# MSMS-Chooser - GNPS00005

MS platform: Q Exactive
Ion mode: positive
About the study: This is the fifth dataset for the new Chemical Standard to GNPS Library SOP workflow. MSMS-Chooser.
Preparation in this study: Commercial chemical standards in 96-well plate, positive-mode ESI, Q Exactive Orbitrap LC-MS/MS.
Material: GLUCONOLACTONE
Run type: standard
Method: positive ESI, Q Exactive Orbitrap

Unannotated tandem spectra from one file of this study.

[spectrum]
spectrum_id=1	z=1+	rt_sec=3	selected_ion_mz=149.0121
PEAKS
65.0394   5
84.9604   100
93.0341   5
93.0704   4
102.9708   16
107.0861   5
121.0288   23
121.1014   5

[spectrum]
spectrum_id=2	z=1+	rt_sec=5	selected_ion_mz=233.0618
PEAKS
56.9657   18
70.9812   12
84.9604   8
88.9916   5
115.0073   3
133.0177   2
147.0331   19
165.0437   18
189.0181   2
194.9114   2
205.0129   3
205.0751   44
213.9203   3
219.0284   7
223.0857   20
233.0624   100

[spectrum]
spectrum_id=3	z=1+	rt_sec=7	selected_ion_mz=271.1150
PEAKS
51.9635   16
73.0053   18
84.9605   30
103.9794   18
116.0437   18
123.0423   60
125.1454   20
180.2281   20
197.0789   55
217.0369   21
271.1154   100

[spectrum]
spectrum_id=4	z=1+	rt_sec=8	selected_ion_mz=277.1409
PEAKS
81.0855   3
126.8669   5
160.9128   4
166.1490   4
203.1046   4
214.1987   4
219.8326   4
228.2292   4
262.9289   14
277.1412   100

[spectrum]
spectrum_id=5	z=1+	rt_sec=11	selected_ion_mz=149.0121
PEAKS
84.9604   100
102.9708   16
120.9811   5
121.0287   14

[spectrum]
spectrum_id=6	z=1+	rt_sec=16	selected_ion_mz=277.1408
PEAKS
63.8862   4
116.9298   4
121.1014   4
123.0416   4
139.1026   4
144.8922   5
155.0779   4
219.1000   5
226.9798   4
262.9288   12
277.1414   100
